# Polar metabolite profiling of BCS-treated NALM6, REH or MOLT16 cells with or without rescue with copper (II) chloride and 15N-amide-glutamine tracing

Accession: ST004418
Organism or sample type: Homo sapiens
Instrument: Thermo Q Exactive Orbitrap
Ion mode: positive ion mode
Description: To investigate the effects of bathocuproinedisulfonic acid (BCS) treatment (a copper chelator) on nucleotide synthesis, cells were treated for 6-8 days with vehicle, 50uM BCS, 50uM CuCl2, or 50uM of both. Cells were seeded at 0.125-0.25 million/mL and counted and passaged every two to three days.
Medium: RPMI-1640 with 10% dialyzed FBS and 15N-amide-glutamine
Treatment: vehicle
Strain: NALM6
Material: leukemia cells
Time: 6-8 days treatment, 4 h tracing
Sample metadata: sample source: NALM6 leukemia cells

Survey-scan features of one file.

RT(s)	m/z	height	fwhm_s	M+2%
268	255.043	9.4e5	7	-
274	289.054	1.1e7	22	2
284	176.114	1.5e7	10	-
284	89.997	1.1e6	15	-
284	124.087	8.5e5	6	-
284	120.066	7.6e5	16	-
284	255.043	7.1e5	6	-
287	148.061	2.1e6	22	-
288	166.086	1.2e7	23	1
288	120.081	6.9e6	22	-
288	254.124	1.3e6	23	-
288	253.116	8.7e5	22	-
290	176.114	1.8e7	16	-
290	129.105	1.3e7	22	-
290	175.110	1.5e6	22	-
290	144.982	1.5e6	22	-
290	128.101	9.2e5	22	-
295	89.997	9.9e5	10	-
297	148.061	2.2e6	26	2
298	220.118	3.0e6	77	-
304	413.993	1.6e6	23	-
304	413.982	1.4e6	70	-
307	144.982	1.3e6	9	-
307	413.976	1.0e6	68	-
308	812.974	2.0e6	70	9
308	124.087	1.9e6	4	-
308	89.997	1.3e6	19	-
308	202.071	8.8e5	22	-
310	255.043	1.7e6	6	-
310	98.071	7.7e5	7	-
310	83.060	7.1e5	15	-
313	120.081	1.2e6	12	-
314	173.092	5.3e6	17	-
314	111.055	7.3e5	19	-
324	86.096	3.3e6	20	-
326	89.997	1.1e6	12	-
326	124.087	8.6e5	4	-
326	85.076	7.7e5	6	-
332	192.087	3.0e6	38	-
332	101.071	7.5e5	6	-
336	124.087	4.6e6	6	-
337	414.004	1.4e8	75	8
337	809.974	2.7e7	75	25
337	255.043	2.9e6	4	-
337	378.967	2.2e6	73	10
337	89.997	1.3e6	17	-
337	127.062	9.1e5	25	-
337	112.087	7.2e5	9	-
340	185.092	6.9e5	10	-
342	353.115	1.5e6	9	-
343	129.056	8.4e5	25	-
343	158.045	8.1e5	20	-
343	415.096	7.4e5	12	-
346	144.982	9.6e5	36	-
346	301.047	8.5e5	17	7
348	364.988	5.1e6	97	-
348	367.003	6.9e5	44	-
350	132.102	3.1e7	20	-
350	139.119	1.5e7	20	-
350	86.096	9.0e6	10	-
352	351.009	7.2e6	106	9
352	168.011	5.3e6	66	5
352	118.086	4.9e6	17	-
352	92.110	3.4e6	19	-
352	263.075	1.8e6	31	-
352	365.991	7.3e5	83	-
352	162.076	7.0e5	19	-
353	86.097	7.6e6	9	-
353	245.065	9.0e5	32	-
356	98.071	9.6e5	12	-
358	335.014	9.7e5	61	-
359	156.072	2.1e6	6	-
361	124.087	4.2e6	16	-
361	284.069	1.2e6	7	-
361	138.049	1.1e6	6	-
364	133.032	1.9e6	6	-
365	319.019	9.0e5	83	-
371	188.071	3.7e6	20	-
371	337.030	3.0e6	76	-
372	205.097	2.4e6	20	-
372	192.051	1.3e6	31	-
372	160.061	9.6e5	31	-
372	113.023	6.9e5	26	-
374	156.072	1.8e7	18	-
374	150.058	1.1e7	19	5
374	90.055	1.2e6	32	-
374	109.063	9.9e5	20	-
374	155.069	8.6e5	20	-
374	158.068	8.2e5	20	-
374	104.053	6.9e5	20	-
375	203.103	1.1e6	20	-
375	98.071	1.0e6	7	-
375	85.076	8.7e5	4	-
377	138.049	6.3e6	22	-
377	133.032	4.0e6	20	4
383	102.055	4.6e6	38	-
383	222.097	1.1e6	25	-
385	124.087	3.8e6	6	-
385	98.071	9.1e5	6	-
388	141.066	2.6e6	18	-
388	159.077	1.9e6	18	-
397	98.071	6.9e5	10	-
408	814.930	4.1e6	70	24
408	434.934	8.9e5	51	-
410	418.960	5.0e6	56	9
422	120.066	8.7e6	25	-
422	118.086	4.4e6	21	-
422	124.100	4.1e6	18	-
422	158.154	1.7e6	22	-
422	77.091	1.1e6	16	-
424	117.074	1.4e6	6	-
424	100.112	8.7e5	140	-
424	836.908	8.6e5	16	23
430	165.051	8.3e5	24	13
436	139.050	1.9e6	10	-
436	261.143	8.2e5	10	-
437	116.071	1.2e8	21	-
437	122.085	1.3e7	21	-
437	124.087	6.8e6	6	-
437	157.061	3.1e6	7	-
437	70.065	3.0e6	21	-
437	98.071	2.5e6	6	-
437	117.068	1.2e6	19	-
437	282.082	9.7e5	10	98
437	127.050	8.2e5	12	-
438	192.051	1.3e6	12	-
438	306.081	1.1e6	12	-
438	202.071	9.0e5	16	-
440	275.086	9.3e5	22	-
444	378.138	5.1e6	13	3
446	247.092	1.3e6	16	-
446	220.081	8.7e5	32	-
452	263.075	3.5e7	21	2
452	192.109	1.6e7	15	-
452	182.081	1.3e7	16	-
452	245.065	1.1e7	21	1
452	145.100	4.2e6	15	-
452	136.076	4.1e6	16	-
452	174.085	3.6e6	15	-
452	165.055	3.4e6	16	-
452	454.176	1.9e6	13	-
452	130.068	1.7e6	15	-
452	444.149	1.5e6	13	5
452	115.039	1.4e6	21	-
452	123.044	1.3e6	13	-
452	127.076	9.1e5	15	-
452	156.075	8.0e5	15	-
453	285.057	3.2e6	21	-
453	191.106	9.3e5	13	-
453	220.094	8.3e5	21	-
456	189.087	3.2e6	16	-
456	171.077	1.2e6	16	20
456	187.072	7.1e5	22	-
458	124.087	1.4e6	6	-
459	292.102	8.8e5	35	-
461	85.076	1.1e6	6	-
465	162.113	3.9e6	10	-
465	414.004	1.6e6	6	-
465	418.960	1.2e6	7	-
465	191.103	1.1e6	6	-
465	814.930	8.5e5	7	-
465	217.082	7.2e5	24	-
466	122.081	8.9e5	15	-
468	85.076	1.1e6	6	-
468	225.072	7.5e5	70	-
472	208.045	2.5e6	71	-
472	190.035	1.7e6	71	-
472	278.086	1.4e6	22	-
472	307.065	1.0e6	28	-
472	156.029	7.7e5	31	-
474	230.027	5.5e6	34	1
474	120.066	3.3e6	28	-
475	85.076	1.0e6	6	-
475	98.071	7.3e5	6	-
483	250.104	1.1e6	12	-
486	149.027	6.9e5	15	-
487	166.053	7.4e6	15	-
487	162.076	7.2e5	58	-
492	225.048	2.2e6	9	-
492	232.081	7.1e5	30	-
493	203.067	5.6e7	13	1
493	185.056	2.3e7	12	1
493	167.045	1.1e7	12	1
493	137.035	8.8e6	12	1
493	155.045	2.7e6	13	-
493	139.050	9.7e5	13	-
493	121.040	8.4e5	12	-
495	187.072	9.3e5	12	-
496	178.071	5.7e6	13	1
496	74.096	1.3e6	95	-
498	247.057	2.7e6	12	-
498	124.087	1.0e6	9	-
498	250.091	9.0e5	84	-
499	269.039	7.0e5	13	-
501	323.011	4.2e6	13	8
501	319.004	1.5e6	13	9
501	236.076	8.3e5	21	-
501	298.092	8.1e5	10	-
501	303.048	6.9e5	10	-
502	192.051	2.3e7	24	1
502	217.082	2.1e6	13	-
508	202.035	7.1e6	12	1
511	120.066	2.9e6	16	-
511	257.076	1.2e6	13	-
512	232.042	1.9e6	15	-
512	165.087	9.4e5	22	-
512	214.032	7.2e5	18	-
514	219.097	3.1e6	16	-
514	148.061	1.5e6	24	-
514	147.029	9.4e5	16	-
514	166.071	7.0e5	30	-
515	194.066	1.0e6	18	-
517	212.095	4.9e6	67	-
518	102.055	3.7e6	9	-
518	174.040	2.2e6	25	-
518	338.049	1.2e6	10	-
518	340.045	1.0e6	10	-
520	120.066	2.2e7	9	-
520	125.076	6.8e6	7	-
520	713.063	3.3e6	10	81
520	711.066	2.9e6	10	-
520	412.116	2.4e6	7	3
520	74.060	1.9e6	9	-
520	717.057	1.6e6	10	-
520	709.068	1.3e6	10	-
520	106.086	8.9e5	30	-
520	107.066	8.4e5	9	-
520	336.052	7.7e5	10	-
520	719.054	7.3e5	10	-
520	78.067	6.9e5	12	-
521	132.066	9.3e7	13	1
521	86.060	2.1e6	13	-
521	133.074	9.2e5	6	-
521	114.055	6.9e5	15	-
521	411.119	6.9e5	7	-
524	125.076	3.3e6	7	-
524	124.087	2.2e6	6	-
526	132.076	1.8e8	15	-
526	441.162	1.4e7	10	3
526	133.080	8.6e6	15	-
526	233.076	4.4e6	16	-
526	171.149	3.2e6	94	-
526	133.074	1.9e6	6	-
526	215.066	1.1e6	15	-
526	362.082	1.1e6	15	-
526	225.048	8.4e5	13	-
527	258.109	3.0e8	15	1
527	280.091	4.1e6	15	-
527	133.069	3.8e6	13	-
527	104.107	2.4e6	7	-
527	184.073	1.9e6	13	-
527	125.000	1.8e6	12	-
527	259.107	9.7e5	13	-
527	284.105	8.4e5	13	-
532	90.055	8.6e6	7	-
532	74.096	1.4e6	12	-
533	94.062	1.5e6	13	-
533	130.063	1.1e6	12	-
533	666.130	1.0e6	12	-
536	130.050	1.0e6	4	-
538	90.055	7.4e6	9	-
538	124.087	5.9e6	6	-
541	355.067	1.0e6	27	-
542	170.058	6.1e6	12	-
542	84.044	2.2e6	4	-
542	348.069	1.6e6	10	93
544	171.077	3.8e6	6	-
544	146.093	1.9e6	12	-
545	104.107	1.3e7	10	-
545	74.096	1.8e6	12	-
545	85.076	1.4e6	6	-
545	98.071	1.2e6	9	-
545	110.027	9.5e5	19	-
546	102.055	1.3e6	21	-
548	664.114	7.8e6	13	21
548	102.068	2.0e6	7	-
548	123.055	1.5e6	21	-
549	131.047	5.3e7	7	1
549	171.077	9.9e6	6	-
549	148.079	1.8e6	23	-
551	130.050	2.8e8	18	1
551	126.022	2.5e7	13	5
551	251.036	9.5e5	10	-
552	131.053	1.5e7	18	2
554	148.074	2.7e8	16	1
554	147.077	6.8e7	16	24
554	84.044	1.5e7	15	-
554	102.068	4.1e6	10	-
555	124.087	9.8e6	6	-
555	98.071	3.9e6	7	-
557	148.078	2.2e6	13	-
560	148.062	2.7e6	9	-
560	87.055	2.1e6	6	-
560	85.076	1.3e6	7	-
561	233.076	2.0e6	16	-
561	394.077	7.4e5	18	-
563	129.018	9.4e5	18	-
564	101.071	1.7e6	28	-
564	116.071	1.3e6	10	-
564	112.087	1.2e6	7	-
564	97.076	9.6e5	9	-
564	368.080	9.1e5	9	-
564	73.076	8.4e5	9	-
566	133.061	6.0e7	12	1
566	177.040	6.3e6	18	-
566	87.055	4.6e6	9	-
566	104.071	2.3e6	6	-
566	116.034	1.8e6	12	-
566	141.018	1.4e6	16	-
566	194.066	1.3e6	18	-
566	493.110	1.1e6	13	-
566	134.058	8.7e5	12	-
567	263.086	1.5e7	10	1
567	361.056	6.9e6	15	3
567	383.037	5.3e6	12	3
567	126.022	3.5e6	6	-
567	378.082	2.6e6	15	-
567	360.059	1.7e6	15	-
567	174.040	1.4e6	35	-
567	245.076	1.4e6	10	-
567	382.041	1.3e6	10	-
567	361.181	1.1e6	15	-
567	199.022	1.0e6	10	-
567	232.042	9.4e5	12	-
567	210.061	7.9e5	13	-
567	347.070	7.3e5	10	-
567	166.071	6.9e5	12	-
568	333.085	2.0e7	13	4
568	224.076	3.8e6	9	-
568	104.071	2.5e6	4	-
568	191.066	2.0e6	9	-
568	336.089	1.8e6	15	-
568	104.107	1.5e6	6	-
568	294.081	1.4e6	7	-
568	156.077	1.4e6	16	-
568	206.066	1.0e6	10	-
568	250.091	8.0e5	7	-
570	508.109	8.0e5	9	-
573	162.076	4.2e6	9	-
574	130.050	8.9e7	15	-
574	131.034	7.6e5	18	-
577	148.061	1.6e8	16	1
577	102.055	8.8e6	16	-
577	106.050	2.2e6	15	-
577	154.074	1.6e6	16	-
577	76.039	1.6e6	12	-
579	149.058	2.1e6	16	-
580	184.073	5.2e8	13	1
580	367.137	5.1e7	10	2
580	162.076	6.9e6	12	-
580	262.050	5.8e6	15	4
580	125.000	4.7e6	10	-
580	206.055	4.3e6	15	-
580	216.063	2.0e6	15	-
580	185.071	1.6e6	13	-
580	389.120	1.5e6	13	-
580	98.984	1.1e6	12	-
580	144.066	9.6e5	22	-
580	427.104	7.6e5	9	-
580	550.207	6.9e5	7	-
582	242.126	1.0e6	6	-
582	104.107	7.5e5	7	-
583	399.142	3.4e6	13	85
583	148.065	7.9e5	18	-
585	98.071	5.0e6	4	-
585	180.087	2.7e6	16	-
585	134.045	1.6e6	4	-
588	184.067	1.3e6	7	-
588	81.045	9.8e5	6	-
588	99.079	9.1e5	6	-
589	263.086	1.5e6	15	-
592	134.045	6.8e6	9	-
592	475.094	2.9e6	15	-
592	491.090	1.3e6	15	-
593	88.039	8.5e5	12	-
595	505.069	6.5e7	6	8
595	166.071	7.8e6	6	-
595	508.072	6.7e6	6	8
595	688.130	2.4e6	12	-
595	118.086	1.8e6	6	-
595	527.052	1.6e6	9	9
595	137.082	1.5e6	10	-
595	477.079	8.5e5	16	-
595	419.081	7.6e5	12	-
596	124.087	1.6e8	15	-
596	98.071	3.3e7	6	-
596	179.093	3.1e6	10	-
596	196.120	2.6e6	10	-
596	178.109	1.9e6	10	-
596	153.077	1.7e6	6	-
596	125.084	1.7e6	15	-
596	83.060	1.3e6	18	-
596	166.109	1.1e6	12	-
596	149.082	1.0e6	9	-
596	111.067	9.0e5	4	-
596	100.063	8.9e5	7	-
596	99.055	8.9e5	10	-
596	167.093	8.1e5	10	-
596	195.136	8.0e5	12	-
596	197.103	6.9e5	10	-
